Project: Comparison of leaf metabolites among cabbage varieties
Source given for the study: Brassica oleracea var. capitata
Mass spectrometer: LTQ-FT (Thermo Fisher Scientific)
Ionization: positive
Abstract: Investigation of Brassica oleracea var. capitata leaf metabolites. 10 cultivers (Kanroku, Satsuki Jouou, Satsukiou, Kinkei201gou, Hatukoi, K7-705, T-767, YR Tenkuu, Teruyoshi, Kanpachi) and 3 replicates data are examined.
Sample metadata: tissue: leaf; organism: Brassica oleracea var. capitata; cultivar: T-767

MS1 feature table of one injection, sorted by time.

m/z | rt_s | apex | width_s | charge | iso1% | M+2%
379.039 | 304 | 4.5e3 | 47 | - | - | -
309.004 | 307 | 2.1e4 | 47 | - | - | -
311.001 | 307 | 2.0e4 | 29 | - | - | -
313.992 | 307 | 4.1e3 | 63 | - | - | -
309.986 | 307 | 2.9e3 | 41 | - | - | -
611.276 | 307 | 2.5e3 | 8 | - | - | -
1115.524 | 307 | 2.1e3 | 10 | - | - | -
611.310 | 307 | 1.2e3 | 62 | - | - | -
265.953 | 310 | 1.5e4 | 10 | - | - | -
267.951 | 310 | 1.3e4 | 29 | - | - | -
986.308 | 310 | 3.2e3 | 98 | - | - | -
658.269 | 310 | 1.7e3 | 27 | - | - | -
818.397 | 312 | 3.6e3 | 18 | - | - | -
308.977 | 312 | 2.3e3 | 37 | - | - | -
1217.645 | 312 | 1.4e3 | 24 | - | - | -
1362.768 | 314 | 3.2e3 | 68 | - | - | -
235.186 | 314 | 2.3e3 | 66 | - | - | -
1116.557 | 314 | 2.2e3 | 16 | - | - | -
265.954 | 315 | 1.5e4 | 56 | - | - | -
1126.621 | 315 | 1.1e3 | 15 | - | - | -
236.184 | 317 | 2.4e4 | 71 | - | - | -
379.038 | 317 | 4.9e3 | 12 | - | - | -
821.390 | 317 | 2.9e3 | 30 | - | - | -
1123.057 | 317 | 2.1e3 | 12 | - | - | -
1140.579 | 317 | 1.8e3 | 27 | - | - | -
1114.982 | 317 | 1.6e3 | 37 | - | - | -
1419.691 | 319 | 2.5e3 | 13 | - | - | -
1123.716 | 321 | 1.2e4 | 20 | 1 | 91 | -
1279.560 | 321 | 2.8e3 | 16 | - | - | -
223.567 | 321 | 2.3e3 | 20 | - | - | -
1139.697 | 321 | 1.7e3 | 27 | - | - | -
609.229 | 323 | 4.1e3 | 17 | - | - | -
1361.213 | 323 | 1.3e3 | 25 | - | - | -
312.991 | 323 | 1.2e3 | 37 | - | - | -
1102.617 | 325 | 5.7e3 | 56 | 1 | 28 | -
1125.601 | 325 | 4.0e3 | 17 | - | - | -
608.266 | 325 | 3.0e3 | 70 | - | - | -
1218.465 | 325 | 2.9e3 | 27 | - | - | -
378.029 | 325 | 2.7e3 | 22 | - | - | -
609.324 | 325 | 2.4e3 | 20 | - | - | -
625.261 | 325 | 1.7e3 | 14 | - | - | -
821.864 | 325 | 1.6e3 | 46 | - | - | -
223.569 | 327 | 3.3e3 | 18 | - | - | -
267.945 | 327 | 2.3e3 | 41 | - | - | -
235.169 | 327 | 1.5e3 | 18 | - | - | -
309.004 | 329 | 2.1e4 | 22 | - | - | -
829.891 | 329 | 2.5e3 | 29 | - | - | -
642.275 | 329 | 1.9e3 | 14 | - | - | -
611.276 | 329 | 1.8e3 | 10 | - | - | -
379.038 | 331 | 5.2e3 | 7 | - | - | -
1217.467 | 331 | 2.8e3 | 58 | - | - | -
1233.549 | 331 | 2.3e3 | 51 | 1 | 120 | -
311.001 | 332 | 2.0e4 | 18 | - | - | -
310.994 | 332 | 3.2e3 | 18 | - | - | -
812.403 | 332 | 1.9e3 | 22 | - | - | -
376.046 | 332 | 1.8e3 | 45 | - | - | -
1119.657 | 332 | 1.7e3 | 17 | - | - | -
1101.633 | 334 | 7.8e3 | 104 | - | - | -
1337.879 | 334 | 3.6e3 | 114 | - | - | -
609.230 | 334 | 3.6e3 | 34 | - | - | -
1102.562 | 334 | 1.5e3 | 15 | - | - | -
811.942 | 334 | 1.5e3 | 12 | - | - | -
309.010 | 334 | 1.2e3 | 8 | - | - | -
1080.889 | 337 | 5.2e3 | 68 | - | - | -
236.184 | 339 | 2.5e4 | 34 | - | - | -
267.951 | 339 | 1.3e4 | 43 | - | - | -
312.998 | 339 | 7.9e3 | 15 | - | - | -
810.340 | 339 | 7.1e3 | 25 | 2 | 77 | -
1124.537 | 339 | 3.9e3 | 22 | - | - | -
309.986 | 339 | 2.8e3 | 43 | - | - | -
269.948 | 341 | 3.7e3 | 24 | - | - | -
1118.652 | 341 | 1.8e3 | 58 | - | - | -
822.411 | 342 | 4.3e3 | 75 | - | - | -
611.300 | 344 | 2.1e3 | 34 | - | - | -
311.007 | 344 | 1.5e3 | 12 | - | - | -
310.007 | 344 | 1.4e3 | 17 | - | - | -
821.362 | 346 | 2.1e3 | 60 | - | - | -
818.369 | 346 | 1.9e3 | 36 | - | - | -
1103.636 | 346 | 1.7e3 | 32 | - | - | -
607.245 | 346 | 1.6e3 | 22 | - | - | -
1141.660 | 348 | 5.1e3 | 102 | - | - | -
1127.693 | 348 | 3.4e3 | 17 | - | - | -
818.396 | 348 | 3.1e3 | 17 | - | - | -
1217.474 | 348 | 2.7e3 | 34 | - | - | -
1280.560 | 351 | 2.6e3 | 68 | - | - | -
1125.612 | 352 | 4.2e3 | 104 | - | - | -
381.035 | 352 | 3.1e3 | 19 | - | - | -
812.407 | 352 | 3.0e3 | 7 | - | - | -
309.004 | 356 | 1.8e4 | 22 | - | - | -
1139.577 | 356 | 2.1e3 | 68 | - | - | -
311.001 | 358 | 1.7e4 | 19 | - | - | -
834.910 | 358 | 2.8e3 | 16 | - | - | -
312.998 | 360 | 5.5e3 | 19 | - | - | -
1220.566 | 360 | 3.0e3 | 19 | - | - | -
818.870 | 360 | 2.0e3 | 36 | - | - | -
236.184 | 364 | 2.0e4 | 17 | - | - | -
505.176 | 371 | 3.2e4 | 9 | - | - | -
623.196 | 371 | 2.8e4 | 6 | - | - | -
281.075 | 371 | 2.8e4 | 6 | - | - | -
540.946 | 371 | 1.3e4 | 15 | - | - | -
520.181 | 373 | 3.0e4 | 15 | - | - | -
361.134 | 373 | 1.9e4 | 13 | - | - | -
177.060 | 373 | 1.8e4 | 6 | - | - | -
519.160 | 373 | 1.7e4 | 10 | - | - | -
476.160 | 373 | 1.4e4 | 6 | - | - | -
377.040 | 374 | 2.7e4 | 14 | - | - | -
360.141 | 374 | 1.2e4 | 6 | - | - | -
204.087 | 376 | 2.6e4 | 6 | - | - | -
414.045 | 376 | 2.4e4 | 10 | - | - | -
249.206 | 378 | 2.5e4 | 12 | - | - | -
236.184 | 378 | 2.1e4 | 14 | - | - | -
147.076 | 380 | 2.9e4 | 12 | - | - | -
489.188 | 382 | 3.4e4 | 15 | - | - | -
361.151 | 382 | 2.6e4 | 15 | - | - | -
1140.654 | 382 | 2.3e4 | 6 | - | - | -
540.611 | 382 | 2.2e4 | 22 | - | - | -
377.041 | 383 | 3.0e4 | 24 | - | - | -
383.077 | 383 | 1.9e4 | 18 | - | - | -
381.070 | 385 | 3.5e4 | 20 | - | - | -
475.176 | 385 | 3.5e4 | 6 | - | - | -
157.097 | 385 | 3.5e4 | 6 | - | - | -
836.270 | 385 | 3.4e4 | 11 | - | - | -
343.122 | 385 | 3.3e4 | 10 | - | - | -
476.160 | 385 | 3.2e4 | 18 | - | - | -
783.216 | 385 | 3.2e4 | 12 | - | - | -
490.194 | 385 | 2.1e4 | 6 | - | - | -
494.138 | 385 | 2.0e4 | 18 | - | - | -
1103.700 | 385 | 2.0e4 | 34 | - | - | -
1044.313 | 386 | 2.1e4 | 8 | - | - | -
494.147 | 386 | 1.9e4 | 18 | - | - | -
462.181 | 388 | 2.8e4 | 17 | - | - | -
723.181 | 388 | 2.6e4 | 12 | - | - | -
723.162 | 388 | 2.2e4 | 16 | - | - | -
489.177 | 388 | 1.9e4 | 14 | - | - | -
494.162 | 388 | 1.3e4 | 16 | - | - | -
738.151 | 390 | 2.7e4 | 12 | - | - | -
702.295 | 390 | 1.6e4 | 9 | - | - | -
143.117 | 390 | 1.3e4 | 18 | - | - | -
379.038 | 392 | 3.6e4 | 28 | - | - | -
222.097 | 394 | 3.2e4 | 12 | - | - | -
365.105 | 394 | 2.7e4 | 20 | - | - | -
249.206 | 394 | 2.7e4 | 14 | - | - | -
302.027 | 394 | 2.3e4 | 8 | - | - | -
266.232 | 396 | 3.1e4 | 10 | - | - | -
1140.654 | 396 | 2.6e4 | 21 | - | - | -
981.472 | 396 | 2.2e4 | 15 | - | - | -
263.015 | 398 | 3.2e4 | 16 | - | - | -
147.076 | 398 | 3.2e4 | 9 | - | - | -
376.042 | 400 | 2.4e4 | 23 | - | - | -
195.087 | 400 | 1.2e4 | 14 | - | - | -
294.263 | 402 | 1.4e4 | 13 | - | - | -
380.022 | 402 | 1.2e4 | 21 | - | - | -
611.287 | 403 | 3.0e4 | 17 | - | - | -
236.184 | 403 | 2.7e4 | 15 | - | - | -
609.292 | 403 | 2.2e4 | 21 | - | - | -
625.275 | 403 | 1.1e4 | 13 | - | - | -
249.206 | 405 | 2.9e4 | 11 | - | - | -
810.900 | 405 | 2.1e4 | 23 | - | - | -
811.917 | 405 | 1.9e4 | 17 | - | - | -
242.089 | 405 | 1.3e4 | 13 | - | - | -
610.273 | 405 | 1.2e4 | 19 | - | - | -
1123.677 | 405 | 1.1e4 | 13 | - | - | -
1139.650 | 407 | 3.6e4 | 42 | - | - | -
810.373 | 407 | 2.2e4 | 21 | - | - | -
610.260 | 407 | 1.9e4 | 21 | - | - | -
242.083 | 407 | 1.7e4 | 13 | - | - | -
263.011 | 407 | 1.3e4 | 13 | - | - | -
382.029 | 407 | 1.1e4 | 11 | - | - | -
391.284 | 407 | 8.3e3 | 13 | - | - | -
266.232 | 408 | 3.6e4 | 15 | - | - | -
147.076 | 408 | 2.8e4 | 24 | - | - | -
540.612 | 408 | 2.7e4 | 13 | 3 | 58 | -
235.176 | 408 | 2.6e4 | 34 | - | - | -
242.085 | 408 | 2.2e4 | 13 | - | - | -
612.208 | 408 | 1.3e4 | 13 | - | - | -
610.211 | 408 | 1.1e4 | 19 | - | - | -
379.030 | 408 | 6.1e3 | 10 | - | - | -
378.039 | 411 | 2.2e4 | 16 | - | - | -
811.400 | 419 | 2.6e4 | 18 | - | - | -
224.185 | 419 | 1.7e4 | 16 | - | - | -
223.571 | 422 | 3.1e4 | 26 | - | - | -
249.205 | 422 | 2.6e4 | 18 | - | - | -
159.114 | 427 | 2.2e4 | 19 | - | - | -
360.149 | 432 | 2.1e4 | 14 | - | - | -
249.206 | 434 | 2.7e4 | 16 | - | - | -
249.201 | 436 | 7.2e3 | 21 | - | - | -
1139.649 | 439 | 2.3e4 | 39 | - | - | -
379.029 | 439 | 7.6e3 | 13 | - | - | -
811.376 | 441 | 1.8e4 | 74 | - | - | -
195.087 | 443 | 1.6e4 | 25 | - | - | -
269.814 | 443 | 1.4e4 | 30 | - | - | -
376.046 | 443 | 1.2e4 | 43 | - | - | -
360.150 | 445 | 3.0e4 | 16 | - | - | -
410.037 | 445 | 1.8e4 | 16 | - | - | -
1146.752 | 445 | 1.8e4 | 35 | - | - | -
269.811 | 445 | 1.2e4 | 50 | - | - | -
377.032 | 447 | 1.1e4 | 89 | - | - | -
294.263 | 447 | 1.1e4 | 13 | - | - | -
266.228 | 447 | 9.1e3 | 106 | - | - | -
810.899 | 449 | 3.3e4 | 65 | - | - | -
